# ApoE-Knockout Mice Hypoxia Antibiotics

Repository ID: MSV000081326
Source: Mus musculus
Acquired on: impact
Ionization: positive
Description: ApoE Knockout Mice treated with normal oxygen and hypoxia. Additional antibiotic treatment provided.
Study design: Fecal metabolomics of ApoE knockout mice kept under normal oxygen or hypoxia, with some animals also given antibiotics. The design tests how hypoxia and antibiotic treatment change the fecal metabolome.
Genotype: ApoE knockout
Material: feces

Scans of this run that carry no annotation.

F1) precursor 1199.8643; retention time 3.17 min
m/e          Abund
415.282      100.0
416.285      28.1
433.291      14.6
413.265      8.9
357.276      4.1
807.573      4.0
414.271      3.3
417.289      3.3
434.292      3.2
808.576      2.6
410.323      2.3
358.283      1.9
809.584      1.4
431.273      1.3

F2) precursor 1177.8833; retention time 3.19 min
m/e          Abund
357.279      100.0
358.282      22.1
375.289      17.5
785.591      11.3
786.594      6.1
339.268      4.8
376.292      3.8
359.285      3.1
767.580      2.3
393.300      1.8
768.583      1.5
787.597      1.5
340.272      1.4

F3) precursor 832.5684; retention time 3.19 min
m/e          Abund
299.258      100.0
440.276      62.2
422.265      26.1
300.262      20.5
441.280      14.5
357.278      10.7
379.224      10.6
268.263      7.9
423.269      7.8
216.062      5.8
198.053      3.9
358.284      3.3
402.344      3.1
269.268      2.8
155.010      2.8
401.339      2.7
437.191      2.2
380.227      2.1
442.279      1.9
301.265      1.8
217.065      1.6
438.195      1.5
424.268      1.4
247.168      1.2
173.011      1.2
421.269      1.2
124.018      1.1
142.028      1.1
437.256      1.1

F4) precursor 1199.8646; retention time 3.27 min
m/e          Abund
415.282      100.0
413.266      29.5
433.292      28.3
416.285      28.1
807.573      16.3
414.268      8.5
808.575      8.2
434.295      6.7
417.288      4.4
809.578      2.2
435.296      1.2

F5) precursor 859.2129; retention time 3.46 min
m/e          Abund
163.073      100.0
334.108      25.9
151.073      21.2
505.137      8.0
335.111      6.9
322.109      6.2
518.322      6.2
164.072      5.4
542.324      3.9
506.147      3.8
857.395      3.6
139.075      3.4
167.037      3.2
321.041      3.2
483.244      2.9
265.130      2.7
283.096      2.7
196.081      2.6
336.114      2.5
473.270      2.5
602.220      2.4
769.264      2.3
323.117      2.3
338.279      2.3
530.331      2.3
102.091      2.2
104.106      2.2
168.063      2.2
342.198      2.2
285.218      2.1
313.289      2.1
325.104      2.1
603.834      2.1
676.261      2.1
84.080       2.1
152.077      2.1

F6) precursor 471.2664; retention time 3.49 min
m/e          Abund
471.265      100.0
443.232      35.5
444.237      17.0
184.071      12.3
444.179      8.8
427.196      7.1
218.152      6.8
104.104      6.6
399.176      6.0
454.540      5.9
443.156      5.4
107.084      5.1
83.077       5.0
178.125      4.9
140.068      4.6
299.257      4.6
116.997      4.4
355.138      4.3
123.119      4.2
386.111      4.2
219.153      4.0
109.104      3.9
234.190      3.8
148.122      3.7
181.020      3.7
186.076      3.7
261.163      3.7
227.837      3.6
300.267      3.4
149.101      3.0
165.089      2.5
445.247      2.5

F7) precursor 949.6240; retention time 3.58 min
m/e          Abund
496.339      100.0
184.074      48.7
497.342      27.0
104.107      20.4
478.327      8.5
498.345      7.2
518.319      7.1
459.251      4.4
479.332      2.5
185.078      2.4
105.113      2.3
499.351      2.0
519.323      1.6
460.258      1.6
124.997      1.6
259.108      1.5
184.043      1.5
258.109      1.3
86.079       1.2
183.986      1.2
312.183      1.2
515.451      1.1
478.258      1.1
86.095       1.1
462.268      1.1
123.117      1.0
292.099      1.0
313.270      1.0
398.006      1.0

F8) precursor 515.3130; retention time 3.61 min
m/e          Abund
459.249      100.0
104.107      41.5
313.274      28.9
146.982      25.7
460.252      12.3
184.074      4.8
415.221      4.2
478.327      4.0
240.100      3.8
216.979      3.3
86.096       3.2
314.277      2.5
479.333      2.4
164.992      2.2
105.110      1.9
176.993      1.9
485.779      1.8
478.263      1.6
198.970      1.5
180.958      1.4
419.249      1.3
162.947      1.2
254.998      1.2
515.314      1.1
334.954      1.1

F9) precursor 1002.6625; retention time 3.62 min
m/e          Abund
496.340      100.0
518.321      68.2
104.107      33.1
184.074      31.3
497.343      26.4
459.248      24.0
519.323      21.6
991.669      16.6
992.673      8.4
460.251      6.1
498.345      5.4
478.330      5.2
520.328      4.2
510.355      3.7
508.339      3.4
105.111      2.7
479.335      2.3
599.436      2.3
991.574      2.2
993.676      2.2
185.077      2.2
461.250      1.2
509.339      1.2
600.443      1.1
258.111      1.0

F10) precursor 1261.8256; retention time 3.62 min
m/e          Abund
518.321      100.0
104.107      66.1
1013.653     35.8
519.325      31.4
1014.656     23.4
1011.146     18.3
459.250      18.2
496.339      17.8
510.355      14.6
1010.640     11.4
184.074      9.8
1011.649     9.5
763.478      8.4
460.249      8.2
105.110      8.0
762.985      7.8
515.317      7.7
1015.659     7.5
497.342      7.3
1258.812     7.0
763.977      5.4
1259.312     5.3
1012.157     4.6
1259.818     4.4
520.332      4.3
534.304      4.2
599.441      4.1
511.362      3.9
1258.314     3.3
926.518      3.2
1260.318     2.9
518.194      2.9
992.675      2.9
515.818      2.8
516.320      2.6
991.672      2.6

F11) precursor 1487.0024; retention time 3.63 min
m/e          Abund
496.340      100.0
991.671      52.8
497.344      27.9
992.674      26.0
184.074      9.8
104.107      9.5
993.678      8.1
498.346      5.0
478.329      3.8
599.438      3.3
510.354      2.0
994.682      1.9
1487.006     1.1

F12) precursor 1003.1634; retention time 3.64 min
m/e          Abund
496.339      100.0
518.321      70.0
184.074      33.2
104.107      32.9
497.343      30.4
459.248      25.8
519.325      16.7
991.672      13.5
992.676      9.5
460.252      6.4
478.331      6.1
105.112      4.5
520.328      4.0
498.345      3.9
510.350      3.4
185.078      2.9
86.096       2.5
993.677      2.3
479.335      2.0
599.444      1.8
499.337      1.3
511.355      1.3
508.340      1.3
313.281      1.2
1003.178     1.0
461.253      1.0
509.343      1.0

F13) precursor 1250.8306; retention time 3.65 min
m/e          Abund
496.340      100.0
518.320      63.6
104.107      35.5
497.344      28.7
991.672      24.4
184.074      20.0
519.323      18.8
1013.651     17.2
992.669      10.9
1014.657     10.9
459.248      9.9
498.346      7.0
510.353      7.0
1015.651     5.1
478.329      4.9
993.676      4.9
520.329      4.6
599.438      4.1
511.359      3.7
460.246      3.6
479.332      3.2
991.582      3.2
86.099       2.2
497.274      2.2
518.431      2.1
1003.659     2.0
185.075      1.8
756.551      1.8
518.174      1.7
760.592      1.6
1010.668     1.6
313.282      1.6
994.697      1.6
600.430      1.6
992.544      1.6
1002.652     1.5

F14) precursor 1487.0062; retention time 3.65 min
m/e          Abund
496.340      100.0
991.670      45.8
497.343      30.6
992.675      26.7
104.107      13.5
184.074      10.7
498.344      7.5
993.676      7.5
599.439      3.5
478.330      3.2
510.356      2.9
600.440      2.4
511.362      1.5
994.672      1.4
1487.002     1.3
479.329      1.1
518.320      1.0

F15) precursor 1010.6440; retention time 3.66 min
m/e          Abund
518.321      100.0
104.107      41.7
459.248      36.6
519.324      19.9
460.251      7.9
496.340      4.6
510.358      3.2
198.090      3.1
1010.644     2.8
762.984      2.7
520.329      2.3
763.486      2.2
515.314      2.1
184.072      2.0
86.096       1.9
459.169      1.7
478.330      1.7
105.109      1.5
926.521      1.3
518.204      1.2
146.982      1.1
515.819      1.1
497.338      1.1
763.986      1.1
461.257      1.0

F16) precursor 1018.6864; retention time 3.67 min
m/e          Abund
184.074      100.0
496.339      53.5
522.355      39.9
497.343      17.6
104.107      14.9
523.357      11.9
518.322      10.0
519.324      7.4
1018.689     7.2
185.077      6.3
459.247      3.8
460.254      3.5
498.343      3.2
478.330      3.2
520.327      2.8
524.360      2.3
1015.654     1.7
504.341      1.6
105.111      1.5
1014.657     1.4
510.357      1.3
461.251      1.3
313.275      1.1
536.368      1.1
186.080      1.1

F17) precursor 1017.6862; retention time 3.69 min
m/e          Abund
184.075      100.0
496.340      55.5
522.355      39.3
518.320      19.2
104.107      14.8
497.343      14.6
1017.687     14.2
523.358      11.8
519.324      7.5
459.247      7.5
185.077      5.0
460.251      3.2
478.329      3.1
498.343      2.8
520.327      2.7
1014.651     2.6
524.361      2.3
1013.652     1.5
510.353      1.3
504.342      1.0
479.329      1.0

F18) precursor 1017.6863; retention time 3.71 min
m/e          Abund
184.074      100.0
496.339      60.7
522.354      38.4
518.321      20.0
104.107      19.3
497.341      16.1
1017.684     10.4
523.359      10.1
459.247      8.9
519.323      8.6
185.077      6.5
460.251      4.4
478.327      3.3
544.334      2.7
498.346      2.7
504.344      2.4
524.359      2.3
198.089      2.2
105.110      1.8
520.329      1.7
1014.650     1.4
258.111      1.3
510.355      1.1
186.078      1.1
521.337      1.1

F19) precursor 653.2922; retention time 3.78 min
m/e          Abund
653.292      100.0
184.077      19.9
274.006      8.5
449.857      7.8
540.783      7.6
303.036      7.4
521.549      7.4
208.071      7.2
210.951      7.0
359.848      7.0
451.255      7.0
146.983      6.8
161.101      6.5
210.121      6.5
410.106      6.5
380.054      6.3
185.037      6.1
239.082      6.1
228.104      5.9
104.107      5.7
110.074      5.7
129.105      5.7
136.064      5.7
355.205      5.7
475.186      5.7
486.272      5.7
533.333      5.7
651.214      5.7
215.139      5.5
440.291      5.5
487.410      5.5
567.190      5.5
133.085      5.3
305.156      4.6
184.020      3.7
485.269      3.7

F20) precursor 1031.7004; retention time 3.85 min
m/e          Abund
522.354      100.0
510.353      80.5
184.074      64.6
104.106      32.3
511.360      28.0
1031.699     27.1
544.338      17.6
523.355      14.9
485.269      10.4
524.355      8.3
545.342      7.7
532.335      6.6
105.110      5.8
518.325      5.2
460.244      5.1
504.334      4.7
510.258      4.6
185.070      4.2
512.360      4.2
546.345      4.2
481.285      4.1
523.277      4.1
502.327      3.9
644.253      3.8
86.098       3.6
464.289      3.5
487.272      3.4
258.112      3.4
473.270      3.4
486.267      3.3
937.638      3.1
164.828      3.0
481.338      3.0
536.369      3.0
613.439      3.0
356.155      2.9

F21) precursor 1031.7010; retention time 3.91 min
m/e          Abund
522.354      100.0
184.074      85.3
510.350      52.8
104.106      24.1
1031.700     16.2
544.338      16.0
511.357      15.5
485.261      15.4
524.368      12.8
523.359      12.2
512.362      11.2
492.347      7.3
185.078      6.7
473.265      6.7
258.102      6.2
518.315      6.1
545.336      5.9
105.112      4.9
532.354      4.5
522.251      4.3
957.874      4.3
525.369      4.0
146.981      3.9
313.232      3.9
464.312      3.9
1028.554     3.9
184.009      3.8
536.370      3.8
300.017      3.7
340.285      3.7
486.272      3.7
533.278      3.7
447.309      3.5
485.231      3.5
504.347      3.5
552.099      3.5

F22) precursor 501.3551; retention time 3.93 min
m/e          Abund
501.354      100.0
104.103      10.9
486.366      10.9
485.353      9.4
185.135      8.5
179.027      8.3
186.084      8.1
131.085      7.7
339.276      7.7
133.089      7.1
483.345      7.0
121.064      6.6
157.098      6.6
383.283      6.6
211.204      6.4
218.154      6.4
327.099      6.4
499.293      6.4
146.055      6.2
184.075      6.2
396.173      6.0
185.083      5.8
186.046      5.8
244.105      5.8
233.189      5.6
437.297      5.5
482.355      5.3
499.327      5.3
485.296      5.1
498.304      5.1
447.245      4.9
499.371      4.9
337.267      4.7
340.298      4.3
499.245      4.3
209.117      4.1

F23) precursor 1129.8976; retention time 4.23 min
m/e          Abund
359.295      100.0
360.297      25.9
341.283      16.7
323.273      6.3
163.148      5.2
263.201      4.4
149.132      4.3
195.139      4.2
169.124      4.0
209.154      3.9
249.186      3.8
342.288      3.7
191.181      3.6
223.169      3.5
177.163      3.1
361.300      3.1
135.117      2.9
237.185      2.7
245.227      2.5
231.210      2.4
324.276      2.4
235.169      2.4
277.217      2.2
181.123      2.1
167.107      1.9
735.592      1.8
151.150      1.7
203.179      1.6
217.197      1.6
205.195      1.6
137.133      1.4
170.124      1.4
699.567      1.3
189.166      1.2
155.105      1.2
303.231      1.2

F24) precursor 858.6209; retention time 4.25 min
m/e          Abund
341.303      100.0
482.324      51.2
342.306      27.1
483.325      15.9
464.314      15.7
421.271      14.9
216.065      12.0
546.351      11.8
310.311      10.6
155.011      7.8
173.017      7.7
465.320      6.4
343.310      6.0
422.282      5.6
484.331      5.6
184.071      5.4
487.281      4.4
146.987      4.0
142.017      3.7
547.368      3.6
311.316      3.5
198.050      3.4
421.220      3.4
105.113      3.0
342.233      2.9
86.096       2.8
466.317      2.8
337.239      2.7
489.201      2.7
237.941      2.6
199.183      2.5
99.983       2.4
82.945       2.4
111.096      2.4
267.264      2.4
418.224      2.4

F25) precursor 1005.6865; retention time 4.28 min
m/e          Abund
524.370      100.0
184.074      50.7
525.372      37.2
104.107      14.4
546.353      9.1
506.355      8.4
526.378      6.7
487.276      4.4
526.288      4.1
488.276      3.7
185.076      3.4
341.300      3.4
464.319      3.2
105.112      3.0
258.109      2.4
527.285      2.4
482.324      2.1
547.342      2.0
507.354      1.9
83.911       1.7
342.311      1.7
130.094      1.6
523.346      1.6
524.185      1.5
186.079      1.4
211.147      1.4
509.356      1.4
543.273      1.4
148.003      1.3
465.238      1.3
529.300      1.3
811.432      1.3
181.028      1.2
504.314      1.2
525.219      1.2
627.201      1.2

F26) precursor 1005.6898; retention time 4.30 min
m/e          Abund
524.371      100.0
184.074      47.7
525.372      32.5
104.107      20.4
546.353      15.0
506.359      7.0
526.371      6.7
487.276      5.9
488.290      3.2
527.213      2.9
507.370      2.7
548.348      2.4
185.077      2.3
527.378      2.3
86.099       2.2
105.109      2.2
544.356      2.1
258.111      1.9
632.459      1.9
106.111      1.8
487.200      1.8
546.750      1.8
341.302      1.8
504.344      1.8
525.286      1.8
805.526      1.7
146.989      1.7
508.358      1.7
597.825      1.7
184.166      1.6
373.260      1.6
488.252      1.6
547.333      1.6
563.334      1.4
168.983      1.4
506.256      1.4

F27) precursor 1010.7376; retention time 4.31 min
m/e          Abund
546.352      100.0
487.277      23.7
547.350      21.6
104.107      17.4
488.279      10.5
525.373      9.2
524.369      8.5
548.355      7.6
526.375      5.9
184.074      5.4
185.075      2.5
86.097       2.3
105.110      2.3
506.372      2.2
146.988      2.1
520.490      1.6
489.280      1.5
341.308      1.5
257.169      1.4
342.298      1.4
132.077      1.4
401.075      1.3
487.194      1.3
310.314      1.3
411.224      1.3
413.309      1.3
506.501      1.3
578.565      1.3
297.694      1.2
525.222      1.2
309.189      1.2
355.261      1.2
542.272      1.2
244.100      1.2
458.028      1.2
120.082      1.1

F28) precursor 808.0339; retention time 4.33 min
m/e          Abund
546.351      100.0
487.280      88.8
104.106      52.3
184.074      46.1
547.354      34.6
488.283      28.3
146.983      11.1
341.304      6.9
489.279      6.5
185.075      5.6
524.362      5.5
443.257      4.6
184.049      4.5
488.223      4.5
805.528      4.4
562.309      4.1
105.110      3.8
124.998      3.8
405.226      3.8
541.798      3.7
508.260      3.6
546.251      3.6
147.092      3.5
805.479      3.5
363.293      3.4
465.263      3.4
198.961      3.3
548.357      3.3
260.093      3.2
507.215      3.2
522.328      3.2
627.474      3.2
186.081      3.1
386.361      3.1
86.096       3.0
225.241      3.0

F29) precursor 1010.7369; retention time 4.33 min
m/e          Abund
546.351      100.0
547.355      31.6
104.107      31.0
487.277      28.2
524.370      21.4
525.376      20.0
184.074      13.9
526.376      12.8
548.357      9.5
488.279      6.0
162.122      4.7
105.113      4.6
523.694      4.1
546.234      4.0
414.242      3.7
227.176      3.6
465.255      3.6
520.507      3.5
544.342      3.5
60.008       3.4
395.282      3.4
489.280      3.4
506.358      3.4
806.600      3.4
427.944      3.3
580.286      3.3
200.098      3.2
360.188      3.2
453.289      3.2
538.531      3.2
86.101       3.1
1008.029     3.1
185.063      3.0
525.260      2.9
507.508      2.7
447.295      2.6

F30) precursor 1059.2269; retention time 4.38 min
m/e          Abund
524.370      100.0
546.351      93.1
525.373      45.5
487.280      37.5
184.074      33.8
547.357      31.7
104.106      29.5
1047.735     20.1
507.366      14.4
488.283      11.7
1048.758     10.7
548.359      9.9
538.393      9.3
105.108      8.1
524.271      6.3
549.386      5.9
526.374      5.7
546.289      5.6
1049.753     5.6
506.366      5.3
489.286      5.2
524.197      5.2
146.979      4.8
463.358      4.4
546.082      4.4
86.097       4.3
186.079      4.3
505.911      4.2
518.319      4.2
487.179      4.0
525.701      4.0
135.092      3.9
362.205      3.9
536.345      3.9
548.310      3.9
185.124      3.8

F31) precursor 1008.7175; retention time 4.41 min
m/e          Abund
546.353      100.0
487.279      44.8
104.107      36.6
547.357      25.2
524.371      22.3
184.076      13.1
488.281      9.9
525.373      5.1
105.110      4.2
548.353      4.0
546.207      3.9
86.097       3.7
526.388      3.2
409.003      3.0
548.319      3.0
146.983      2.9
540.293      2.9
225.023      2.8
525.289      2.8
545.945      2.7
332.226      2.6
491.282      2.6
988.607      2.6
506.475      2.5
697.486      2.5
469.936      2.4
488.214      2.4
448.244      2.3
480.384      2.2
506.353      2.1
547.276      2.1
507.362      2.0
666.630      1.9
667.638      1.8
487.181      1.6

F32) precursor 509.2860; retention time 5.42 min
m/e          Abund
509.287      100.0
142.025      13.1
373.214      13.1
161.132      12.7
369.344      12.0
184.072      10.6
189.169      9.6
370.370      9.6
145.079      9.4
147.116      8.9
110.103      8.5
190.061      8.2
201.161      8.2
330.667      8.2
136.043      8.0
198.762      8.0
135.118      7.7
148.132      7.7
159.124      7.7
179.176      7.7
340.263      7.7
107.088      7.5
136.073      7.5
175.151      7.3
211.072      7.3
125.058      7.0
131.072      7.0
202.168      7.0
248.101      7.0
258.086      7.0
426.350      7.0
215.180      6.8
326.151      5.9
300.281      5.2

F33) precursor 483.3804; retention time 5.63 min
m/e          Abund
483.380      100.0
321.275      5.5
322.278      4.4
481.370      4.4
165.092      4.2
263.098      3.8
95.086       3.6
465.319      2.8
319.197      2.6
107.087      2.5
465.366      2.5
383.332      2.4
466.379      2.4
481.331      2.3
194.123      2.2
399.326      1.9

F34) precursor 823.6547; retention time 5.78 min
m/e          Abund
423.321      100.0
441.335      67.6
184.075      37.3
442.336      32.7
424.323      20.2
645.487      10.2
820.510      9.6
109.063      8.7
181.117      8.4
462.277      8.4
698.233      8.4
641.561      8.2
312.993      8.0
126.014      7.8
443.341      7.8
146.976      7.6
306.990      7.6
205.092      7.3
283.024      7.3
286.126      7.3
561.516      7.3
185.078      6.9
765.570      6.9
425.328      6.0
821.525      5.8
804.556      5.6
198.087      5.3
637.480      5.3
421.271      5.1
766.540      4.9

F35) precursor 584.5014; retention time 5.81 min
m/e          Abund
584.502      100.0
558.016      19.6
300.293      19.4
397.369      16.9
109.107      12.2
281.279      9.3
343.238      8.6
560.299      8.6
127.074      8.3
274.933      8.1
295.020      8.1
86.064       7.9
282.276      7.7
95.082       7.4
282.306      7.4
313.250      7.4
495.324      7.2
138.055      6.8
476.995      6.5
475.988      6.1
140.062      5.2
313.208      5.0

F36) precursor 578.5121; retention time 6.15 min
m/e          Abund
578.510      100.0
184.073      20.3
576.492      18.8
190.165      5.4
279.266      5.1
104.109      4.8
165.094      4.8
235.246      4.8
328.314      4.7
560.328      4.7
136.075      4.6
539.465      4.6
546.518      4.6
224.104      4.4
253.253      4.4
478.208      4.3
96.083       4.2
155.041      4.2
198.998      4.2
125.000      3.9
576.414      3.9
264.261      3.5
186.081      3.4
558.269      3.4
300.282      3.2
576.322      3.2
575.507      3.1
576.369      2.7

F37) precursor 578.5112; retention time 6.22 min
m/e          Abund
578.509      100.0
184.075      14.1
576.488      10.7
104.103      6.6
265.243      5.5
153.130      4.6
300.284      4.4
223.151      3.9
258.124      3.6
558.519      3.4
298.264      3.3
572.903      3.3
318.296      3.0
576.330      2.7
124.993      2.5
185.077      2.3
250.253      2.1
282.278      2.0

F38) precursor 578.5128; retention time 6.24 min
m/e          Abund
578.512      100.0
184.077      19.6
104.112      18.2
576.504      12.1
202.124      9.8
105.115      8.9
135.116      8.7
221.168      8.2
327.305      8.0
123.108      7.5
187.145      7.5
562.401      7.5
283.284      7.3
567.397      7.3
136.043      7.1
189.150      7.1
188.105      6.8
119.086      6.4
184.039      6.4
564.548      4.6

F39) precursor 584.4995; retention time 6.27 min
m/e          Abund
584.500      100.0
282.276      19.6
300.287      18.3
558.009      15.6
318.292      14.1
398.372      10.8
207.064      10.1
228.138      9.8
265.264      9.0
475.951      9.0
264.270      8.8
564.536      8.5
107.086      8.3
284.307      8.3
207.205      8.0
115.065      7.8
135.117      7.8
149.132      7.8
227.954      7.8
370.150      7.5
373.294      7.5
546.528      7.3
283.286      7.0
184.073      6.5
115.091      6.3
299.144      6.3
455.980      6.3
524.436      5.5
337.287      5.3

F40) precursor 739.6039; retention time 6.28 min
m/e          Abund
381.297      100.0
184.074      54.0
382.306      42.9
186.080      9.3
187.151      7.5
384.294      6.7
98.986       6.3
210.139      6.3
101.097      6.1
736.567      6.1
341.307      5.8
191.182      5.5
262.255      5.4
377.307      5.4
666.498      5.4
208.054      5.2
159.109      5.1
381.113      5.1
186.014      4.9
465.276      4.9
467.327      4.9
481.296      4.9
684.490      4.9
185.074      4.8
227.242      4.6
319.228      4.6
382.021      4.6
248.117      4.5
289.091      4.5
290.173      4.5
463.272      4.5
146.984      4.3
383.296      4.3
382.242      3.6
559.416      3.4
